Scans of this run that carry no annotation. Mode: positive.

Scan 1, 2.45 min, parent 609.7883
129.1027 ... 4
147.1120 ... 4
167.0802 ... 5
169.1329 ... 5
195.0758 ... 5
196.0593 ... 10
213.0870 ... 7
215.1393 ... 100
216.1418 ... 16
217.1337 ... 15
226.1543 ... 3
241.0804 ... 4
244.1654 ... 29
245.1266 ... 4
245.1679 ... 4
259.0732 ... 6
277.0851 ... 9
338.1327 ... 3
455.2133 ... 3
488.2855 ... 10
489.2892 ... 3

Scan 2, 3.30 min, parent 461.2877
98.0602 ... 12
110.0715 ... 22
116.0701 ... 4
120.0809 ... 6
126.0551 ... 10
129.1020 ... 8
141.1416 ... 4
166.0856 ... 4
167.1181 ... 4
169.1340 ... 25
178.1339 ... 13
183.1498 ... 6
195.1127 ... 4
197.1293 ... 17
198.1316 ... 4
201.1233 ... 4
206.1291 ... 5
215.1396 ... 18
217.1336 ... 12
223.1560 ... 22
246.1352 ... 5
251.1488 ... 10
263.1396 ... 100
264.1421 ... 26
265.1451 ... 5
360.1921 ... 64
361.1935 ... 20
362.1947 ... 6

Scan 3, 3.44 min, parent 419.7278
120.0810 ... 11
127.0869 ... 23
133.0611 ... 13
138.1288 ... 7
155.0824 ... 100
156.0844 ... 7
183.1497 ... 63
184.1514 ... 7
213.0877 ... 36
217.1346 ... 70
218.1370 ... 8
224.1395 ... 5
230.1144 ... 88
231.1172 ... 10
240.1711 ... 22
245.1288 ... 37
246.1315 ... 5
252.1348 ... 29
285.1965 ... 5
302.1499 ... 9
337.2242 ... 43
338.2262 ... 7
342.1807 ... 5
349.1881 ... 4
365.2190 ... 13
371.2082 ... 6
399.2029 ... 21
400.2049 ... 5

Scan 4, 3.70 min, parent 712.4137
141.1012 ... 4
155.0812 ... 11
169.1327 ... 3
181.0971 ... 3
183.1236 ... 8
183.1496 ... 4
215.1390 ... 16
217.1319 ... 4
223.1183 ... 5
229.1548 ... 27
230.1128 ... 3
230.1581 ... 3
284.1241 ... 16
285.1269 ... 4
320.1707 ... 5
326.2048 ... 7
340.1659 ... 3
369.2126 ... 4
397.2087 ... 9
439.2432 ... 9
440.2475 ... 3
467.2379 ... 3
514.2861 ... 9
515.2892 ... 4
530.2931 ... 3
566.3294 ... 3
599.3282 ... 7
712.4142 ... 100

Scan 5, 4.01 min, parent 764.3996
86.0955 ... 4
136.0763 ... 4
147.0763 ... 19
155.0802 ... 5
183.1494 ... 8
211.1426 ... 7
213.0872 ... 4
215.1391 ... 4
217.1336 ... 9
226.1197 ... 4
227.1027 ... 8
229.1544 ... 9
230.1129 ... 8
235.1447 ... 4
244.1287 ... 100
245.1308 ... 18
252.1346 ... 5
263.1383 ... 8
326.2059 ... 11
327.2037 ... 5
337.2235 ... 13
360.1930 ... 5
365.2185 ... 16
413.2048 ... 4
538.3561 ... 5
609.3365 ... 5
656.3244 ... 11
657.3205 ... 5

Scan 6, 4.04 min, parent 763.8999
86.0969 ... 4
136.0756 ... 4
147.0767 ... 17
155.0820 ... 6
183.1492 ... 11
197.1287 ... 4
211.1426 ... 5
213.0875 ... 4
217.1334 ... 11
227.1028 ... 6
229.1544 ... 8
230.1136 ... 20
235.1423 ... 5
244.1301 ... 100
245.1302 ... 19
252.1349 ... 4
263.1389 ... 6
326.2092 ... 13
337.2224 ... 14
338.2250 ... 5
360.1969 ... 6
365.2181 ... 15
366.2186 ... 4
395.1955 ... 4
413.2047 ... 4
538.3621 ... 4
609.3382 ... 6
656.3223 ... 8

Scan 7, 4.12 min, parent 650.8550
120.0823 ... 11
133.0613 ... 6
136.0765 ... 9
155.0830 ... 17
173.1296 ... 34
183.1507 ... 31
201.1250 ... 58
202.1273 ... 7
211.1447 ... 10
213.0881 ... 22
217.1348 ... 11
229.1568 ... 11
230.1154 ... 100
231.1179 ... 14
235.1456 ... 6
244.1301 ... 9
245.1302 ... 13
252.1354 ... 11
300.1924 ... 26
310.2151 ... 7
337.2253 ... 28
338.2280 ... 9
365.2206 ... 24
399.2061 ... 7
428.2166 ... 9
581.3490 ... 6
594.3283 ... 12
609.3440 ... 13

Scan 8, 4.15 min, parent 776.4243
120.0812 ... 5
169.1338 ... 10
197.1273 ... 14
229.1535 ... 5
230.1133 ... 22
245.1136 ... 100
246.1158 ... 14
296.1966 ... 18
298.1770 ... 5
331.1596 ... 12
342.1795 ... 11
355.1609 ... 7
395.2647 ... 9
397.2437 ... 7
455.2637 ... 10
472.2922 ... 6
486.2668 ... 5
496.3116 ... 7
527.2796 ... 5
555.3302 ... 4
583.3217 ... 27
584.3252 ... 11
608.3386 ... 6
626.3479 ... 8
707.4097 ... 10
708.4056 ... 5
725.4177 ... 14
726.4183 ... 7

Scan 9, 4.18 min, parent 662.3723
86.0972 ... 7
120.0800 ... 11
148.0614 ... 6
169.1328 ... 7
171.1124 ... 7
181.0977 ... 6
195.1112 ... 6
197.1287 ... 11
199.1066 ... 13
209.0921 ... 9
217.1333 ... 11
244.1291 ... 12
245.1132 ... 100
246.1166 ... 13
296.1954 ... 9
297.1895 ... 6
298.1748 ... 22
342.1808 ... 17
355.1598 ... 5
361.1942 ... 7
397.2422 ... 24
398.2466 ... 6
427.2695 ... 6
455.2642 ... 13
496.3125 ... 19
497.3127 ... 8
583.3224 ... 17
584.3235 ... 10

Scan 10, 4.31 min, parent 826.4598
120.0805 ... 8
169.1328 ... 10
197.1277 ... 20
199.1077 ... 25
227.1022 ... 48
229.1176 ... 20
230.1134 ... 34
244.1280 ... 13
245.1246 ... 10
247.1279 ... 12
296.1963 ... 28
331.1602 ... 18
342.1804 ... 13
344.1810 ... 100
345.1841 ... 18
395.2625 ... 15
397.2444 ... 11
430.2292 ... 9
455.2627 ... 16
496.3121 ... 11
583.3221 ... 39
584.3250 ... 14
608.3392 ... 9
626.3480 ... 12
707.4064 ... 18
708.4020 ... 9
725.4169 ... 33
726.4197 ... 14

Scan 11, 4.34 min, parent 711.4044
120.0804 ... 10
169.1342 ... 8
197.1287 ... 16
199.1075 ... 51
227.1024 ... 66
228.1049 ... 8
229.1175 ... 31
230.1140 ... 9
245.1255 ... 11
247.1281 ... 13
296.1963 ... 12
298.1752 ... 32
299.1775 ... 8
326.1707 ... 9
342.1802 ... 15
344.1808 ... 100
345.1837 ... 20
397.2432 ... 35
398.2455 ... 7
427.2696 ... 8
455.2642 ... 18
468.3162 ... 8
472.2922 ... 8
496.3107 ... 32
497.3143 ... 8
583.3232 ... 31
584.3279 ... 10
593.3639 ... 8

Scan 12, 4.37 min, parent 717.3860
120.0800 ... 10
169.1331 ... 36
170.1367 ... 6
195.1126 ... 6
197.1274 ... 12
229.1543 ... 6
245.1138 ... 100
246.1156 ... 12
292.1286 ... 11
296.1969 ... 8
310.1396 ... 25
342.1795 ... 18
381.2117 ... 26
382.2141 ... 7
409.2069 ... 47
410.2095 ... 11
427.2670 ... 8
455.2638 ... 19
456.2678 ... 7
472.2888 ... 9
480.2808 ... 10
508.2746 ... 33
509.2767 ... 10
555.3286 ... 9
583.3214 ... 36
584.3232 ... 14
607.3442 ... 11
682.3865 ... 6

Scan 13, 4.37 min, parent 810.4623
167.1204 ... 4
169.1307 ... 8
183.1494 ... 6
195.1124 ... 7
197.1288 ... 9
200.1385 ... 10
211.1441 ... 6
215.1372 ... 5
228.1328 ... 4
229.1531 ... 11
230.1140 ... 6
244.1298 ... 4
245.1174 ... 3
263.1382 ... 48
264.1402 ... 11
308.1948 ... 6
325.1855 ... 3
326.2013 ... 4
360.1915 ... 100
361.1939 ... 27
362.1923 ... 6
409.2438 ... 4
459.2576 ... 4
537.3056 ... 6
620.3375 ... 5
638.3478 ... 5
639.3518 ... 4

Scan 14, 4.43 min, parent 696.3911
120.0812 ... 11
155.1178 ... 6
167.1176 ... 6
169.1327 ... 5
183.1130 ... 9
195.1127 ... 9
197.1273 ... 7
200.1391 ... 50
201.1428 ... 8
217.1333 ... 11
228.1348 ... 14
229.1541 ... 5
245.1137 ... 100
246.1168 ... 14
308.1956 ... 7
314.1838 ... 5
342.1799 ... 20
343.1848 ... 8
358.2137 ... 6
427.2697 ... 9
455.2646 ... 17
472.2909 ... 10
486.2697 ... 5
555.3275 ... 5
583.3210 ... 30
584.3228 ... 11
620.3394 ... 8
638.3465 ... 13

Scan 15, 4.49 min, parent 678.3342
116.0711 ... 10
183.1490 ... 63
184.1515 ... 9
211.1433 ... 56
212.1474 ... 6
217.1330 ... 3
229.1546 ... 18
230.1127 ... 4
240.0510 ... 6
244.1300 ... 4
245.1113 ... 5
258.0621 ... 20
259.0652 ... 3
325.1392 ... 100
326.1428 ... 21
326.2066 ... 34
327.2084 ... 5
353.1351 ... 52
354.1349 ... 13
450.1870 ... 11
451.1884 ... 3
563.2715 ... 8

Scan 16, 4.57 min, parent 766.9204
169.1327 ... 76
183.1486 ... 47
197.1278 ... 24
199.1058 ... 31
211.1436 ... 31
215.1384 ... 29
227.1031 ... 55
229.1171 ... 24
229.1547 ... 45
244.1287 ... 19
245.1204 ... 44
292.1273 ... 19
310.1393 ... 36
326.1697 ... 28
326.2030 ... 26
342.1835 ... 40
344.1819 ... 58
381.2115 ... 59
382.2125 ... 26
409.2066 ... 76
410.2099 ... 31
508.2749 ... 68
509.2787 ... 21
555.3278 ... 27
583.3253 ... 100
584.3220 ... 33
607.3469 ... 19
682.3799 ... 20

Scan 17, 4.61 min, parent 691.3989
120.0797 ... 47
167.1158 ... 24
169.1325 ... 24
183.1489 ... 54
195.1118 ... 19
197.1274 ... 19
199.1076 ... 55
211.1427 ... 39
217.1341 ... 43
227.1019 ... 50
229.1523 ... 21
245.1270 ... 40
250.1176 ... 22
326.1707 ... 25
326.2028 ... 23
342.1795 ... 40
344.1794 ... 100
345.1818 ... 17
409.2423 ... 20
427.2711 ... 18
455.2650 ... 47
472.2904 ... 20
555.3234 ... 19
573.3466 ... 17
583.3214 ... 53
584.3221 ... 22
638.3474 ... 18
689.3417 ... 22

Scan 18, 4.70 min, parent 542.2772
116.0702 ... 24
120.0798 ... 33
127.0868 ... 18
136.0759 ... 75
155.0801 ... 58
156.0804 ... 23
183.1477 ... 94
187.1084 ... 39
213.0848 ... 89
215.1387 ... 21
217.1340 ... 55
229.1519 ... 41
245.1294 ... 61
252.1323 ... 19
261.1286 ... 19
263.1359 ... 21
266.1265 ... 100
267.1305 ... 21
284.1563 ... 26
285.1677 ... 31
286.1539 ... 18
312.1530 ... 34
337.2180 ... 54
365.1603 ... 21
365.2133 ... 33
399.2030 ... 23
475.2201 ... 40
476.2205 ... 28

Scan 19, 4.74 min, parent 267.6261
81.0694 ... 4
83.0582 ... 4
84.0820 ... 3
95.0580 ... 3
103.0546 ... 5
110.0717 ... 44
111.0744 ... 4
120.0798 ... 4
129.0993 ... 4
130.0984 ... 3
136.1040 ... 3
140.0490 ... 27
166.0559 ... 3
167.0603 ... 100
168.0629 ... 17
181.0764 ... 6
185.0710 ... 65
186.0759 ... 12
194.0733 ... 3
195.0560 ... 10
209.1032 ... 5
212.0807 ... 9
213.0662 ... 7
223.1512 ... 4
224.0878 ... 4
227.1113 ... 5
234.1241 ... 3
262.1325 ... 7

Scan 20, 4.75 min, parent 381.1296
81.0453 ... 7
84.0465 ... 9
85.0840 ... 7
107.0499 ... 8
110.0719 ... 7
115.0894 ... 8
117.0826 ... 7
120.0770 ... 13
129.1033 ... 13
153.0422 ... 7
167.0601 ... 13
179.0619 ... 9
184.1540 ... 10
185.0741 ... 9
194.0661 ... 8
209.0989 ... 12
214.1564 ... 7
226.1150 ... 7
237.1387 ... 10
251.1469 ... 9
252.1414 ... 8
278.0418 ... 8
280.1335 ... 8
286.1620 ... 7
312.1298 ... 7
337.1600 ... 8
363.1196 ... 7
381.1289 ... 100

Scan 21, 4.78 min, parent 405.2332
130.0624 ... 17
131.0671 ... 4
147.0777 ... 7
158.0585 ... 13
167.1520 ... 4
169.1341 ... 4
195.1489 ... 11
196.1401 ... 4
211.1232 ... 11
211.1802 ... 7
214.1194 ... 100
215.1242 ... 12
216.1333 ... 4
223.1433 ... 23
227.1041 ... 5
229.1337 ... 19
232.1292 ... 4
239.1767 ... 8
243.1487 ... 12
244.1294 ... 11
293.1808 ... 5
320.1943 ... 6
324.2065 ... 12
342.2167 ... 12
343.2146 ... 6
352.2057 ... 6
370.2079 ... 4
391.2673 ... 9

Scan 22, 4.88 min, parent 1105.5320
115.0865 ... 10
120.0851 ... 10
169.1355 ... 11
171.1111 ... 8
227.1038 ... 10
229.1555 ... 17
244.1252 ... 11
245.1165 ... 10
248.1158 ... 8
253.1223 ... 10
256.1004 ... 8
326.2145 ... 15
344.1805 ... 20
345.1859 ... 10
472.2398 ... 13
583.3134 ... 10
584.3250 ... 10
596.3210 ... 8
681.3829 ... 10
826.4030 ... 9
838.7687 ... 9
927.4807 ... 15
975.2590 ... 9
991.0524 ... 9
993.3065 ... 11
1084.5422 ... 13
1103.5803 ... 8
1105.5295 ... 100

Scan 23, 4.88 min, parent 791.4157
183.1476 ... 51
197.1283 ... 8
211.1455 ... 22
212.1427 ... 10
215.1380 ... 10
227.1036 ... 10
229.1535 ... 100
230.1115 ... 13
230.1543 ... 19
240.0461 ... 10
240.1342 ... 8
244.1305 ... 10
258.0646 ... 15
325.1380 ... 68
326.1410 ... 19
326.2100 ... 12
327.1459 ... 10
337.2169 ... 8
353.1355 ... 58
354.1390 ... 12
355.1464 ... 9
360.1927 ... 18
439.2888 ... 23
450.1866 ... 19
451.1815 ... 9
563.2729 ... 13
564.2802 ... 9
791.4111 ... 10

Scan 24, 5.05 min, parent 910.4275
86.0954 ... 15
113.0739 ... 14
158.0922 ... 13
203.1488 ... 16
217.1201 ... 18
229.1526 ... 40
230.1126 ... 32
245.1122 ... 17
291.1118 ... 17
292.1750 ... 14
293.1720 ... 13
344.1823 ... 17
383.2348 ... 26
387.6933 ... 15
427.2691 ... 22
484.0742 ... 14
490.1679 ... 14
491.2246 ... 17
495.7065 ... 13
511.5464 ... 13
514.2971 ... 16
545.3004 ... 13
547.2424 ... 18
547.6191 ... 13
716.3886 ... 13
798.3544 ... 14
873.6774 ... 14
910.4299 ... 100

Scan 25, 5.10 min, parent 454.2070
84.0828 ... 20
97.0057 ... 20
110.0685 ... 22
119.0621 ... 25
120.0793 ... 30
129.1026 ... 64
130.0679 ... 22
157.0591 ... 22
167.0537 ... 44
173.0995 ... 22
185.1099 ... 22
195.0534 ... 48
196.0579 ... 26
212.0773 ... 30
212.1479 ... 20
218.1716 ... 22
223.1172 ... 25
258.1394 ... 20
280.1430 ... 100
295.1076 ... 27
295.1711 ... 22
296.1198 ... 71
308.1374 ... 30
309.1421 ... 20
341.2084 ... 23
368.0235 ... 20
376.2177 ... 20
412.2096 ... 26

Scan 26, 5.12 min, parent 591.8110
116.0707 ... 18
120.0802 ... 24
126.0546 ... 23
130.0649 ... 36
173.1279 ... 24
195.1128 ... 20
201.1224 ... 30
209.0896 ... 24
209.1227 ... 18
213.1350 ... 20
217.1120 ... 19
229.1327 ... 31
245.1121 ... 100
246.1170 ... 22
279.1235 ... 22
280.1444 ... 25
309.1831 ... 20
310.1904 ... 36
311.1842 ... 24
337.1076 ... 31
337.1979 ... 22
338.1839 ... 18
342.1743 ... 34
396.0982 ... 18
425.2374 ... 21
427.2721 ... 31
455.2624 ... 37
473.2920 ... 28

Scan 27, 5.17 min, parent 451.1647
83.0518 ... 21
91.0562 ... 20
102.0537 ... 24
102.0944 ... 22
111.0894 ... 39
117.0065 ... 28
129.1020 ... 39
130.0631 ... 29
133.0642 ... 33
147.0178 ... 24
158.1172 ... 29
162.1138 ... 21
175.0155 ... 67
181.0261 ... 23
197.1263 ... 19
210.0858 ... 20
231.0768 ... 42
239.1145 ... 25
244.1686 ... 21
275.0695 ... 22
291.1396 ... 21
321.0294 ... 31
331.1274 ... 100
332.1315 ... 27
341.2489 ... 20
377.0878 ... 56
395.0952 ... 46
433.1474 ... 31

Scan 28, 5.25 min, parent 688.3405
116.0700 ... 16
120.0794 ... 9
183.1488 ... 53
184.1540 ... 8
185.1208 ... 5
209.0843 ... 5
211.1427 ... 45
215.1475 ... 4
223.0711 ... 6
229.1549 ... 11
230.1561 ... 5
233.1321 ... 5
240.0767 ... 10
253.1279 ... 5
268.0717 ... 7
284.1309 ... 6
326.2060 ... 20
327.2088 ... 9
335.1493 ... 100
336.1492 ... 18
344.1820 ... 5
363.1438 ... 49
364.1473 ... 11
412.2120 ... 5
460.1932 ... 18
461.1962 ... 6
539.9952 ... 6
602.0023 ... 5

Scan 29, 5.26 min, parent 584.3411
110.0685 ... 16
112.0889 ... 15
129.1015 ... 19
130.0640 ... 32
158.0591 ... 24
169.0802 ... 19
195.1483 ... 28
196.1516 ... 20
211.1195 ... 35
211.1850 ... 17
215.1381 ... 84
223.1434 ... 35
229.1331 ... 29
229.1631 ... 19
243.1485 ... 37
257.1281 ... 19
263.1361 ... 15
324.0955 ... 15
324.2064 ... 100
325.2138 ... 15
342.2155 ... 36
355.1576 ... 14
370.0895 ... 14
437.2646 ... 30
455.9958 ... 15
513.7334 ... 15
558.0092 ... 68
566.3283 ... 57

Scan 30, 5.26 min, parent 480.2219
110.0694 ... 7
116.0802 ... 8
156.0692 ... 12
168.0695 ... 8
183.1490 ... 8
185.0676 ... 9
186.0414 ... 8
209.0958 ... 10
210.1693 ... 10
212.1132 ... 7
214.0718 ... 9
229.1612 ... 7
230.1539 ... 7
238.0982 ... 14
250.1173 ... 7
266.0895 ... 24
266.1270 ... 100
267.1348 ... 13
271.1189 ... 9
294.1290 ... 10
307.1975 ... 8
313.1969 ... 11
316.0539 ... 8
323.2581 ... 8
341.2268 ... 10
378.1789 ... 8
391.7703 ... 8
427.3551 ... 9

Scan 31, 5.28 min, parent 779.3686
185.0804 ... 6
226.1203 ... 8
229.1544 ... 6
230.1046 ... 8
239.1126 ... 6
242.1538 ... 6
244.1243 ... 11
245.1157 ... 7
249.1344 ... 6
258.1104 ... 6
280.1428 ... 66
281.1480 ... 12
282.1656 ... 6
308.1382 ... 100
309.1407 ... 23
327.1809 ... 7
338.2130 ... 6
342.2099 ... 8
355.1659 ... 6
357.1748 ... 7
405.1974 ... 7
434.1788 ... 6
472.2355 ... 11
533.2486 ... 6
562.2751 ... 7
581.3683 ... 6
581.9868 ... 7
754.1418 ... 7

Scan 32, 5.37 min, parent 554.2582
110.0702 ... 23
110.0965 ... 11
116.0717 ... 15
129.1026 ... 13
133.0618 ... 10
173.1270 ... 9
183.1506 ... 13
185.0708 ... 11
187.1357 ... 9
195.0561 ... 11
212.0783 ... 15
213.0576 ... 17
213.0825 ... 10
226.1232 ... 13
229.1581 ... 18
266.1621 ... 12
280.1415 ... 13
296.1046 ... 100
297.1017 ... 44
298.1573 ... 18
324.0961 ... 70
325.0993 ... 18
338.2315 ... 17
338.9908 ... 9
339.2333 ... 13
340.2289 ... 11
416.6894 ... 10
438.7011 ... 9

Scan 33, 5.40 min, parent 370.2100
84.0803 ... 30
106.0731 ... 24
110.0694 ... 47
167.0605 ... 78
183.0528 ... 33
183.1518 ... 23
185.0702 ... 51
186.0752 ... 22
188.0472 ... 43
194.0647 ... 29
195.0540 ... 59
206.0635 ... 29
211.0498 ... 36
213.0661 ... 46
213.1117 ... 23
219.1270 ... 22
229.0662 ... 38
236.0815 ... 100
257.0662 ... 23
268.0688 ... 23
273.1338 ... 86
274.1382 ... 27
278.1247 ... 76
296.1427 ... 41
301.1267 ... 35
306.1224 ... 96
324.1321 ... 87
325.1346 ... 33

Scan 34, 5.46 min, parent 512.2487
110.0712 ... 5
167.0609 ... 5
185.0689 ... 6
195.0516 ... 4
212.0811 ... 3
213.0695 ... 7
233.1170 ... 3
262.1299 ... 5
280.1433 ... 100
281.1457 ... 18
308.1378 ... 23
309.1401 ... 9

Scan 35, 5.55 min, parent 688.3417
116.0706 ... 17
183.1490 ... 73
184.1515 ... 13
211.1429 ... 81
212.1447 ... 10
229.1529 ... 12
250.0582 ... 12
268.0702 ... 35
269.0728 ... 8
279.0865 ... 4
326.2051 ... 27
327.2098 ... 5
335.1490 ... 100
336.1512 ... 23
363.1444 ... 63
364.1443 ... 14
365.1465 ... 4
460.1974 ... 19
461.1941 ... 3
462.1939 ... 3
573.2748 ... 4

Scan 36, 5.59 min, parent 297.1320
83.0591 ... 12
84.0822 ... 9
100.0800 ... 9
103.0575 ... 12
105.0071 ... 10
105.0716 ... 32
106.0752 ... 9
110.0715 ... 9
120.0833 ... 9
129.1004 ... 13
130.0845 ... 9
132.9547 ... 8
133.0655 ... 100
134.0692 ... 20
136.0367 ... 11
144.1003 ... 10
145.1021 ... 13
149.0310 ... 9
150.1006 ... 10
151.0788 ... 10
153.0569 ... 8
177.0195 ... 16
233.2233 ... 9
235.0696 ... 13
239.1189 ... 10
251.0457 ... 9
251.1056 ... 11
295.1283 ... 9

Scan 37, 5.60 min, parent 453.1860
70.0628 ... 7
83.0881 ... 6
85.0603 ... 6
86.0973 ... 7
93.0453 ... 6
95.0869 ... 7
97.0645 ... 7
98.9848 ... 6
107.0866 ... 7
110.0733 ... 8
121.1064 ... 6
129.1017 ... 6
135.0763 ... 14
140.0207 ... 7
147.0502 ... 7
153.9805 ... 7
178.1359 ... 8
188.0787 ... 7
239.1329 ... 6
251.1497 ... 9
278.0425 ... 6
283.2219 ... 19
309.1972 ... 8
333.2621 ... 6
350.2005 ... 6
411.1620 ... 7
427.2691 ... 6
453.1848 ... 100

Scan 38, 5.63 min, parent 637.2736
81.0694 ... 6
97.1037 ... 6
107.0843 ... 10
121.0973 ... 17
135.1143 ... 10
136.0367 ... 6
137.0983 ... 6
137.1321 ... 9
144.0813 ... 6
149.1322 ... 9
153.1247 ... 7
165.1677 ... 6
219.2127 ... 10
237.2154 ... 12
240.1405 ... 8
266.1301 ... 7
291.1838 ... 7
311.2569 ... 100
311.3089 ... 8
312.2595 ... 35
313.2605 ... 7
349.1969 ... 6
363.6895 ... 6
426.1810 ... 7
436.2566 ... 7
474.7734 ... 6
477.5711 ... 6
602.0178 ... 6

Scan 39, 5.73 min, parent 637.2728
98.9843 ... 6
121.1003 ... 3
136.9988 ... 3
155.0103 ... 21
173.0195 ... 6
211.0363 ... 4
219.2103 ... 4
229.0456 ... 8
234.9767 ... 7
237.2219 ... 6
247.0562 ... 4
291.0035 ... 6
311.2569 ... 100
312.2607 ... 27
313.2654 ... 4

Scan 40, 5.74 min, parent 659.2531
95.0831 ... 11
114.0950 ... 10
166.0836 ... 16
176.9911 ... 27
195.0021 ... 47
245.1081 ... 14
251.0271 ... 12
256.9579 ... 51
256.9907 ... 15
258.9620 ... 10
269.0404 ... 34
274.9753 ... 11
275.0147 ... 10
311.2549 ... 91
312.2620 ... 15
330.9935 ... 28
342.2412 ... 11
349.0044 ... 89
353.1814 ... 12
413.2004 ... 11
423.0454 ... 10
441.2362 ... 10
487.2417 ... 10
505.2564 ... 19
602.0178 ... 12
622.0328 ... 11
641.2537 ... 11
659.2521 ... 100

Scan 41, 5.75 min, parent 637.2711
81.0692 ... 3
95.0857 ... 3
98.9833 ... 9
111.1152 ... 3
155.0102 ... 34
163.1445 ... 3
173.0253 ... 5
211.0386 ... 8
229.0464 ... 18
230.0469 ... 4
234.9737 ... 8
237.2173 ... 6
309.0124 ... 3
311.2574 ... 100
312.2597 ... 30
313.2597 ... 6
447.2492 ... 5
467.2629 ... 3

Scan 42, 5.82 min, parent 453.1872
71.0714 ... 11
95.0889 ... 10
112.0869 ... 12
120.0819 ... 15
133.0652 ... 11
138.0729 ... 10
145.0157 ... 10
162.0658 ... 11
174.0489 ... 10
198.1847 ... 11
199.1877 ... 11
211.1389 ... 14
267.0954 ... 11
279.0544 ... 11
280.2634 ... 25
314.1297 ... 14
319.1098 ... 13
331.1444 ... 11
339.1703 ... 13
351.1358 ... 11
356.1926 ... 11
382.8359 ... 11
402.1903 ... 11
404.2220 ... 11
409.1718 ... 14
427.0720 ... 12
451.1538 ... 57
453.1886 ... 100

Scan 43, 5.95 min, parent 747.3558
101.0628 ... 16
124.1263 ... 15
129.0996 ... 16
145.1858 ... 14
230.1103 ... 14
234.1198 ... 13
240.9453 ... 15
251.2286 ... 20
303.0936 ... 16
311.2576 ... 58
312.2623 ... 15
325.2702 ... 100
326.2754 ... 62
327.2739 ... 19
333.2079 ... 17
411.6856 ... 13
437.1956 ... 51
447.1903 ... 20
449.1970 ... 14
452.3592 ... 15
474.2518 ... 23
490.2280 ... 17
491.5731 ... 13
496.2646 ... 19
549.1835 ... 15
670.4279 ... 14
679.3718 ... 14
744.2350 ... 14

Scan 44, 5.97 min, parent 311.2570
79.0508 ... 11
81.0681 ... 23
84.0913 ... 13
97.0618 ... 12
97.1037 ... 22
109.1042 ... 12
124.0953 ... 11
144.0408 ... 10
147.1130 ... 15
149.0408 ... 14
153.0939 ... 12
154.9443 ... 20
157.0942 ... 15
167.0612 ... 86
168.0623 ... 19
169.1305 ... 12
179.0353 ... 11
185.0723 ... 100
192.9574 ... 13
195.0598 ... 10
197.0977 ... 10
225.0963 ... 18
228.9839 ... 12
233.1506 ... 14
240.1745 ... 13
267.0402 ... 11
279.0877 ... 11
311.2607 ... 12

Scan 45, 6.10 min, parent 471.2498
102.0544 ... 4
107.0869 ... 4
120.9635 ... 7
121.1327 ... 4
135.1133 ... 3
136.9314 ... 8
145.9932 ... 4
172.9529 ... 5
177.0016 ... 4
195.0024 ... 19
228.9815 ... 6
244.1785 ... 3
290.9348 ... 4
308.9424 ... 6
311.1934 ... 7
311.2558 ... 43
312.2655 ... 8
333.2336 ... 6
351.2451 ... 4
413.2038 ... 25
429.1738 ... 14
430.1802 ... 6
431.2155 ... 100
431.2871 ... 5
432.2141 ... 6
447.1793 ... 23
448.1713 ... 11
469.1820 ... 9

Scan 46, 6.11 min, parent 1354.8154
216.0601 ... 3
311.2575 ... 24
312.2617 ... 5
391.2215 ... 5
434.2666 ... 20
435.2661 ... 4
452.2756 ... 100
453.2793 ... 23
453.3682 ... 3
454.2805 ... 4
474.2579 ... 7
903.5508 ... 4
904.5538 ... 3

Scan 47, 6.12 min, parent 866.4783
154.8525 ... 7
185.9956 ... 7
198.0471 ... 11
211.1455 ... 8
216.0636 ... 18
244.1369 ... 7
280.2562 ... 15
311.2570 ... 100
312.2604 ... 19
313.2612 ... 7
329.1708 ... 7
388.1281 ... 8
391.2123 ... 11
431.2202 ... 13
434.2690 ... 20
435.2617 ... 9
437.1907 ... 15
452.2792 ... 62
453.1695 ... 33
453.2743 ... 23
454.1641 ... 13
469.1771 ... 8
474.2568 ... 11
526.2214 ... 8
527.1885 ... 10
568.3339 ... 9
616.3398 ... 10
668.8025 ... 7

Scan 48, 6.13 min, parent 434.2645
88.0542 ... 25
95.0831 ... 23
104.0622 ... 33
105.0683 ... 37
105.9852 ... 28
107.0860 ... 49
119.0851 ... 94
120.0831 ... 28
121.1021 ... 24
129.0508 ... 26
129.0666 ... 25
133.0642 ... 72
133.9283 ... 25
134.0680 ... 23
135.0791 ... 100
138.0730 ... 26
147.1184 ... 26
174.0280 ... 22
211.1389 ... 24
231.0490 ... 24
247.2088 ... 29
257.0942 ... 23
260.8593 ... 24
267.0922 ... 29
295.1182 ... 23
301.1105 ... 25
303.1227 ... 69
312.1474 ... 23

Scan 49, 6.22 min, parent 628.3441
85.0327 ... 14
122.0584 ... 10
125.0960 ... 9
140.0692 ... 10
152.0671 ... 15
180.1034 ... 8
188.0908 ... 43
189.0970 ... 11
206.1016 ... 13
220.0355 ... 12
280.1440 ... 9
294.0743 ... 25
306.0775 ... 8
325.2722 ... 100
326.2782 ... 32
421.1039 ... 8
422.2795 ... 9
437.1840 ... 8
439.1971 ... 10
467.2845 ... 7
526.2930 ... 10
544.3010 ... 18
545.3103 ... 12
559.7804 ... 7
574.3040 ... 10
592.3246 ... 9
625.0329 ... 11
628.3488 ... 8

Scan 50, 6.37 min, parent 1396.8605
325.2727 ... 23
326.2758 ... 6
405.2387 ... 3
448.2812 ... 15
449.2846 ... 4
466.2927 ... 100
467.2955 ... 26
468.2985 ... 4
931.5751 ... 6
932.5807 ... 4

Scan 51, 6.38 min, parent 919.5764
313.2725 ... 100
314.2764 ... 23
325.2724 ... 32
326.2729 ... 7
405.2404 ... 4
448.2830 ... 7
454.2926 ... 17
455.2946 ... 4
466.2927 ... 17
467.2945 ... 7

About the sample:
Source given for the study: environmental samples
Mass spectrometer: maXis
Preparation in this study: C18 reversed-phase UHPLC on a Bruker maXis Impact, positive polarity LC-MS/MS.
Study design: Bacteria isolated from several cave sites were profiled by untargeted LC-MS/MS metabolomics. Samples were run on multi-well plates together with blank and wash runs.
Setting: cave
Material: bacterial isolate
Data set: Cave Bacteria Metabolic Profiling
